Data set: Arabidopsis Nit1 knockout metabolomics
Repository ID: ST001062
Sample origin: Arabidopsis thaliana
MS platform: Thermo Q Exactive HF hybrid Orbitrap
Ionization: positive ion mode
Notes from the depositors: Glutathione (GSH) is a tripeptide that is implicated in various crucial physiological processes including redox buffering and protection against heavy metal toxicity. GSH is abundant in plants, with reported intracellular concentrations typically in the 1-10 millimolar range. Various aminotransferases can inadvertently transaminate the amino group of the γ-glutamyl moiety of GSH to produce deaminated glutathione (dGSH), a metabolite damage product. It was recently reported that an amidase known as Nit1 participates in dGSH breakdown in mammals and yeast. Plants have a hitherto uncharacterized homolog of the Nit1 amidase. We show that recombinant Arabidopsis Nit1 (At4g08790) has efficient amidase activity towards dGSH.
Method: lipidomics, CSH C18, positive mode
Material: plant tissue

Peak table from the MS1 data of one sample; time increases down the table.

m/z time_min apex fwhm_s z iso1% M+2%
996.868 10.24 4.0e5 2 - - -
691.419 10.24 3.7e5 5 - - -
995.864 10.27 7.2e5 5 - - -
213.230 10.27 3.4e5 6 - - -
214.956 10.27 3.1e5 6 - - -
180.160 10.28 3.0e5 35 - - -
279.145 10.31 4.2e5 15 - - -
214.035 10.31 3.4e5 2 - - -
840.761 10.33 3.7e6 4 1 64 21
697.591 10.33 3.5e6 4 1 54 15
397.384 10.33 2.9e6 4 1 32 7
545.509 10.33 2.2e6 4 1 46 9
845.716 10.33 1.9e6 4 1 58 20
1000.852 10.33 8.6e5 3 1 75 29
395.368 10.33 5.7e5 3 - - -
713.565 10.33 3.5e5 4 1 50 -
1005.805 10.33 3.4e5 4 1 86 -
409.384 10.34 5.5e5 6 - - -
964.813 10.34 4.3e5 5 1 58 -
214.106 10.35 6.8e5 12 - - -
711.606 10.36 6.2e5 5 1 54 -
130.162 10.36 4.3e5 4 - - -
279.174 10.36 3.8e5 9 - - -
848.772 10.41 8.8e5 4 1 55 -
853.727 10.41 6.9e5 4 1 45 -
755.669 10.41 6.5e5 3 1 66 -
750.714 10.41 6.5e5 4 1 48 -
874.787 10.42 1.1e6 4 1 56 18
477.446 10.42 9.0e5 3 1 46 -
879.743 10.42 6.3e5 4 1 58 -
579.294 10.42 4.8e5 15 - - -
901.806 10.44 5.6e5 9 - - -
905.758 10.44 6.3e5 9 1 68 -
135.084 10.45 3.3e5 15 - - -
130.162 10.46 4.8e5 2 - - -
214.032 10.46 4.1e5 7 - - -
900.803 10.47 8.5e5 8 - - -
214.147 10.49 3.5e5 18 - - -
135.084 10.49 3.4e5 12 - - -
146.064 10.51 3.0e5 7 - - -
926.817 10.52 3.0e5 5 - - -
383.368 10.53 3.4e5 4 - - -
209.081 10.54 2.0e6 4 - - -
167.034 10.54 6.4e5 6 - - -
685.591 10.54 6.3e5 4 1 61 -
130.161 10.57 5.1e5 7 - - -
214.071 10.57 4.0e5 13 - - -
214.954 10.57 3.1e5 5 - - -
213.232 10.57 3.0e5 5 - - -
926.818 10.59 2.9e5 3 1 77 -
279.174 10.59 4.6e5 13 - - -
214.109 10.60 4.4e5 9 - - -
217.967 10.60 3.6e5 5 - - -
795.700 10.62 5.2e5 4 1 55 -
790.745 10.62 7.8e5 4 1 52 -
821.715 10.63 3.6e5 4 1 75 -
149.017 10.63 3.2e5 6 - - -
816.761 10.64 6.7e5 3 1 67 21
409.384 10.64 4.8e5 4 - - -
784.549 10.64 3.8e5 5 - - -
130.050 10.65 2.9e5 23 - - -
749.624 10.65 4.1e5 4 1 67 -
1024.898 10.65 4.0e5 4 - - -
392.779 10.65 3.2e5 4 - - -
130.161 10.66 4.9e5 3 - - -
214.070 10.66 4.3e5 6 - - -
198.177 10.66 2.9e5 6 - - -
842.777 10.67 3.0e6 3 1 63 22
1022.892 10.67 1.2e6 4 1 79 -
1027.847 10.67 1.0e6 4 1 70 30
847.732 10.68 1.8e6 3 1 69 17
279.145 10.68 4.0e5 14 - - -
714.678 10.68 3.6e5 4 1 48 -
135.084 10.70 3.3e5 4 - - -
214.146 10.70 3.1e5 9 - - -
699.607 10.72 3.5e6 3 1 52 11
694.651 10.72 3.1e6 3 1 50 12
795.700 10.72 1.6e6 3 1 59 -
562.536 10.72 5.2e5 4 1 48 -
715.580 10.72 3.1e5 3 1 27 -
790.744 10.72 2.9e5 4 - - -
214.033 10.72 3.4e5 14 - - -
797.706 10.74 3.1e5 4 - - -
880.792 10.74 1.4e6 4 1 61 16
885.748 10.74 4.8e5 4 1 68 -
135.084 10.76 3.3e5 11 - - -
992.845 10.77 2.4e6 6 1 76 25
997.800 10.77 2.1e6 4 1 77 25
747.609 10.78 7.4e5 5 1 63 -
902.819 10.78 6.2e5 5 1 68 27
876.802 10.78 4.6e5 4 1 67 18
850.787 10.78 3.6e5 3 - - -
907.774 10.79 4.3e5 3 1 56 -
130.161 10.81 4.8e5 9 - - -
142.004 10.84 3.5e5 22 - - -
279.174 10.85 4.1e5 11 - - -
209.081 10.89 1.9e6 6 - - -
191.071 10.89 1.5e6 6 1 10 -
317.115 10.89 9.2e5 34 1 21 -
579.294 10.89 7.6e5 3 1 31 -
323.197 10.89 6.4e5 99 - - -
279.145 10.89 4.7e5 27 - - -
371.241 10.89 4.4e5 4 - - -
691.419 10.89 4.3e5 5 1 39 -
532.440 10.89 4.2e5 6 - - -
435.322 10.89 4.0e5 5 - - -
258.150 10.89 4.0e5 11 - - -
265.144 10.89 3.7e5 19 - - -
928.832 10.89 3.5e5 3 - - -
170.097 10.90 3.2e5 27 - - -
130.165 10.92 2.9e5 20 - - -
978.866 10.93 1.0e6 3 1 80 50
983.821 10.93 4.8e5 4 1 94 52
939.913 10.94 4.7e5 4 - - -
130.162 10.96 5.4e5 9 - - -
198.177 10.96 2.9e5 10 - - -
868.828 10.96 6.1e5 4 - - -
890.763 10.98 5.6e5 4 1 45 -
940.916 10.98 2.9e5 4 - - -
830.777 10.98 6.0e5 3 1 66 -
214.071 11.01 4.2e5 15 - - -
214.109 11.03 3.9e5 9 - - -
849.748 11.04 6.8e5 3 1 59 -
149.017 11.04 6.1e5 8 - - -
327.305 11.04 4.5e5 3 - - -
325.290 11.04 3.0e5 4 - - -
844.792 11.05 8.2e5 4 1 76 27
395.368 11.05 4.0e5 3 - - -
839.706 11.05 3.9e5 4 1 85 19
369.352 11.05 3.1e5 4 - - -
463.430 11.05 3.2e5 4 - - -
149.030 11.08 3.0e5 19 - - -
214.953 11.11 3.2e5 3 - - -
213.233 11.11 3.2e5 3 - - -
908.824 11.11 3.9e5 3 1 65 -
214.035 11.13 3.8e5 5 - - -
823.732 11.16 1.5e6 4 1 65 25
747.609 11.16 8.1e5 4 1 60 -
327.305 11.16 3.8e5 3 - - -
195.158 11.16 3.3e5 140 - - -
1020.876 11.16 2.6e6 9 1 81 31
1025.831 11.16 1.6e6 8 1 80 30
562.536 11.16 6.8e5 4 1 37 -
948.854 11.16 4.1e5 3 1 78 -
852.803 11.16 3.2e5 3 1 58 -
371.241 11.16 3.1e5 7 - - -
214.070 11.18 3.2e5 10 - - -
210.313 11.18 2.9e5 4 - - -
1000.848 11.20 4.1e5 3 1 90 16
135.084 11.23 3.4e5 43 - - -
214.032 11.27 3.5e5 22 - - -
160.023 11.28 6.7e5 47 - - -
214.102 11.29 1.6e6 145 - - -
214.145 11.29 3.9e5 10 - - -
158.964 11.29 3.0e5 22 - - -
722.683 11.30 3.6e6 4 1 54 16
727.638 11.30 2.8e6 5 1 55 15
1006.896 11.30 6.6e5 4 1 79 24
910.839 11.30 2.9e5 2 1 63 -
130.161 11.31 5.5e5 17 - - -
279.141 11.33 5.3e5 209 - - -
206.894 11.33 2.9e5 13 - - -
492.405 11.34 5.1e5 22 - - -
369.353 11.34 4.6e5 5 1 40 -
279.178 11.35 5.2e5 93 - - -
338.233 11.35 4.4e5 60 - - -
691.419 11.35 3.2e5 11 1 61 -
579.294 11.35 6.2e5 14 - - -
279.174 11.35 4.6e5 15 - - -
303.147 11.35 3.9e5 16 - - -
858.808 11.36 8.0e5 4 1 61 20
121.029 11.36 4.2e5 36 - - -
863.762 11.36 3.3e5 4 1 63 -
371.241 11.36 3.3e5 12 - - -
352.249 11.39 5.3e5 65 - - -
898.839 11.39 3.4e5 4 - - -
216.923 11.40 9.9e5 139 - - -
910.839 11.40 5.4e5 4 1 56 27
151.028 11.40 3.0e5 14 - - -
130.162 11.41 5.0e5 4 - - -
915.794 11.41 3.2e5 3 1 57 -
226.952 11.42 1.1e6 162 - - -
211.194 11.42 3.3e5 20 - - -
545.509 11.43 7.9e5 4 1 52 -
846.808 11.43 6.5e5 4 1 61 -
149.030 11.43 3.0e5 4 - - -
851.763 11.44 6.2e5 4 1 62 12
236.072 11.45 1.9e6 78 - - -
142.004 11.45 3.1e5 12 - - -
976.886 11.49 6.7e5 3 1 58 25
130.161 11.49 5.9e5 5 - - -
214.071 11.49 4.2e5 12 - - -
218.920 11.49 3.7e5 116 - - -
279.145 11.49 4.7e5 8 - - -
149.017 11.49 4.6e5 6 - - -
214.074 11.50 6.8e5 54 - - -
880.834 11.52 3.7e5 3 1 61 -
338.342 11.53 3.8e5 8 1 13 -
545.509 11.55 9.3e5 4 1 50 -
214.109 11.55 4.9e5 6 - - -
149.017 11.56 3.3e5 10 - - -
214.144 11.57 3.0e5 10 - - -
149.031 11.57 2.9e5 7 - - -
217.968 11.58 3.1e5 8 - - -
1059.001 11.62 5.2e5 3 1 67 29
279.141 11.62 4.7e5 3 - - -
213.230 11.62 3.1e5 4 - - -
209.081 11.62 1.7e6 3 - - -
159.011 11.62 1.3e6 22 - - -
191.071 11.62 1.2e6 4 1 18 -
380.280 11.62 9.0e5 48 - - -
479.394 11.63 8.6e5 4 1 18 -
1034.927 11.63 3.0e5 1 - - -
745.628 11.64 1.2e6 7 1 37 -
751.708 11.65 7.2e5 6 1 37 -
724.757 11.65 1.6e6 5 - - -
447.348 11.65 5.2e5 4 - - -
1079.026 11.66 8.6e5 5 - - -
158.023 11.66 3.1e5 5 - - -
737.697 11.67 5.0e5 5 - - -
181.171 11.68 2.8e6 5 2 13 -
181.422 11.68 1.6e6 5 - - -
229.195 11.68 1.5e6 4 - - -
215.180 11.68 1.2e6 4 - - -
181.427 11.68 1.0e6 5 - - -
193.196 11.68 6.0e5 4 - - -
360.825 11.68 4.2e5 3 - - -
1078.022 11.69 3.3e6 5 - - -
257.227 11.69 3.3e6 4 1 14 -
135.117 11.69 2.9e6 5 1 10 -
386.378 11.69 2.3e6 4 1 27 -
203.180 11.69 2.1e6 3 1 9 -
149.133 11.69 2.1e6 4 - - -
707.672 11.69 2.1e6 5 1 62 -
181.176 11.69 1.9e6 5 2 14 -
259.242 11.69 1.8e6 4 1 11 -
287.274 11.69 1.8e6 5 1 17 -
189.164 11.69 1.7e6 2 - - -
233.227 11.69 1.6e6 4 - - -
285.258 11.69 1.4e6 2 - - -
728.712 11.69 1.3e6 5 - - -
217.195 11.69 1.3e6 5 - - -
313.289 11.69 1.2e6 5 - - -
273.258 11.69 1.2e6 4 - - -
205.196 11.69 1.0e6 4 - - -
247.242 11.69 9.9e5 5 - - -
299.273 11.69 9.5e5 2 - - -
201.164 11.69 9.1e5 3 - - -
378.173 11.69 8.9e5 2 - - -
245.227 11.69 8.8e5 2 - - -
271.242 11.69 8.4e5 2 - - -
301.289 11.69 7.6e5 2 - - -
360.836 11.69 7.2e5 3 - - -
179.180 11.69 7.1e5 4 - - -
163.148 11.69 6.8e5 4 - - -
241.195 11.69 5.1e5 4 - - -
131.086 11.69 5.0e5 3 - - -
261.258 11.69 4.8e5 3 - - -
145.101 11.69 3.2e5 5 - - -
159.117 11.69 3.1e5 5 - - -
219.211 11.69 2.0e6 4 1 11 -
133.101 11.69 1.2e6 5 - - -
378.186 11.69 3.0e5 4 - - -
371.316 11.70 7.7e5 2 - - -
746.631 11.70 4.6e5 3 - - -
886.838 11.74 1.0e6 4 1 57 25
324.217 11.77 8.3e5 17 1 20 -
978.905 11.77 6.0e5 4 1 71 -
371.241 11.77 3.8e5 23 - - -
276.199 11.77 3.2e5 6 - - -
192.139 11.78 3.2e5 6 - - -
226.952 11.79 8.0e5 14 - - -
210.084 11.79 2.9e5 8 - - -
874.839 11.80 5.3e5 3 1 54 15
545.509 11.80 4.4e5 3 1 46 -
383.368 11.80 3.3e5 3 1 40 -
579.294 11.81 3.9e5 11 - - -
303.147 11.81 3.2e5 13 - - -
216.923 11.82 7.4e5 15 - - -
317.115 11.82 6.5e5 16 - - -
130.163 11.84 5.0e5 5 - - -
731.668 11.84 3.4e5 3 1 57 -
908.866 11.84 8.5e5 3 1 71 22
214.148 11.84 3.6e5 31 - - -
913.821 11.84 3.1e5 3 1 72 -
156.113 11.87 1.2e6 29 - - -
135.084 11.87 4.0e5 12 - - -
214.145 11.90 4.0e5 16 - - -
198.177 11.90 2.9e5 6 - - -
413.267 11.91 3.7e6 22 1 28 -
980.779 11.91 3.1e5 2 2 113 -
1127.063 11.93 1.5e6 3 1 86 33
370.355 11.95 3.5e5 4 - - -
369.352 11.97 1.2e6 4 - - -
914.870 11.97 1.1e6 3 1 76 42
954.902 11.97 4.9e5 2 1 91 -
214.033 11.97 3.7e5 17 - - -
1017.789 11.98 3.6e5 2 2 173 -
545.509 12.00 3.4e5 3 - - -
988.304 12.00 3.4e5 1 1 76 -
213.232 12.01 3.4e5 7 - - -
1054.298 12.02 7.1e5 2 2 167 -
214.953 12.02 3.1e5 7 - - -
1025.315 12.03 6.0e5 2 2 141 -
279.136 12.03 3.4e5 14 - - -
1026.813 12.04 4.4e5 2 2 73 -
1091.308 12.06 7.3e5 2 2 191 -
1062.324 12.07 6.0e5 2 2 127 -
1064.323 12.07 4.3e5 2 - - -
214.035 12.08 3.6e5 8 - - -
1128.817 12.09 3.1e6 2 2 141 -
1128.318 12.09 1.1e6 2 - - -
1195.126 12.09 6.4e5 2 1 82 -
613.572 12.09 5.6e5 2 1 51 -
1098.835 12.09 5.5e5 2 2 132 -
947.856 12.09 4.6e5 2 1 85 -
210.084 12.09 4.1e5 7 - - -
1165.827 12.11 2.9e6 2 2 164 -
1165.326 12.11 1.1e6 2 - - -
1136.343 12.11 6.0e5 2 2 134 -
214.109 12.11 4.5e5 11 - - -
1173.853 12.12 1.3e6 2 1 72 -
1175.352 12.12 7.9e5 2 - - -
982.932 12.12 5.4e5 2 1 74 -
543.493 12.12 3.3e5 3 1 23 -
788.860 12.12 3.1e5 1 - - -
233.113 12.13 7.7e5 48 - - -
535.431 12.14 9.7e5 3 1 48 -
135.084 12.14 4.2e5 8 - - -
279.174 12.15 6.7e5 12 - - -
996.949 12.16 1.0e6 2 1 64 27
214.146 12.16 3.8e5 6 - - -
970.933 12.17 2.4e6 2 1 71 27
613.571 12.17 4.8e5 2 1 59 -
397.383 12.19 3.0e5 3 - - -
130.161 12.20 7.5e5 6 - - -
279.136 12.20 2.9e5 11 - - -
214.074 12.22 7.5e5 66 - - -
998.964 12.24 1.5e6 2 1 69 30
195.158 12.25 3.7e5 10 - - -
663.455 12.25 3.5e5 5 - - -
279.183 12.25 3.3e5 13 - - -
130.163 12.25 8.1e5 2 - - -
214.071 12.25 4.2e5 15 - - -
214.035 12.25 3.5e5 8 - - -
532.440 12.27 7.7e5 38 - - -
338.342 12.27 7.2e5 51 1 31 -
397.383 12.27 4.8e5 2 - - -
419.316 12.27 4.6e5 18 - - -
170.097 12.28 3.6e5 12 - - -
135.084 12.28 4.1e5 3 - - -
130.153 12.28 3.9e5 4 - - -
1026.994 12.29 6.5e5 2 1 62 -
368.271 12.29 3.1e5 27 - - -
492.405 12.30 1.3e6 32 1 32 -
381.284 12.31 4.6e5 34 - - -
198.177 12.31 2.9e5 10 - - -
367.336 12.32 1.4e6 2 - - -
1042.989 12.32 4.7e5 2 - - -
214.067 12.32 3.5e5 7 - - -
279.178 12.34 7.9e5 57 - - -
149.031 12.34 4.8e5 5 - - -
210.059 12.34 3.4e5 2 - - -
130.162 12.35 8.1e5 3 - - -
213.191 12.36 5.0e5 22 - - -
210.084 12.36 4.0e5 3 - - -
1072.016 12.36 3.7e5 2 - - -
1115.086 12.37 2.0e6 2 1 80 43
479.393 12.37 1.7e6 39 - - -
1129.100 12.37 6.0e5 2 1 85 -
161.133 12.37 3.3e5 2 - - -
211.194 12.38 1.3e6 35 - - -
225.210 12.38 1.1e6 34 - - -
214.080 12.38 2.1e6 58 - - -
130.153 12.39 3.9e5 9 - - -
214.032 12.40 4.3e5 21 - - -
227.207 12.42 3.9e5 18 - - -
159.031 12.42 1.0e6 67 - - -
214.147 12.43 4.6e5 11 - - -
210.314 12.43 2.9e5 4 - - -
144.175 12.45 1.1e6 57 - - -
214.954 12.45 3.7e5 2 - - -
213.231 12.45 3.4e5 2 - - -
262.051 12.45 2.9e5 3 - - -
214.102 12.45 1.7e6 43 - - -
121.029 12.46 6.3e5 47 - - -
210.317 12.46 2.9e5 3 - - -
130.163 12.47 1.0e6 2 - - -
132.138 12.47 1.0e6 60 - - -
857.739 12.47 5.6e5 3 1 52 -
191.071 12.47 3.2e6 2 1 12 -
167.034 12.47 1.2e6 2 - - -
265.144 12.47 6.1e5 5 - - -
301.195 12.49 3.5e5 9 - - -
214.071 12.50 4.3e5 11 - - -
130.154 12.52 3.6e5 10 - - -
239.225 12.52 3.0e5 29 - - -
160.023 12.52 7.4e5 29 - - -
142.004 12.53 4.5e5 8 - - -
279.174 12.54 7.3e5 19 - - -
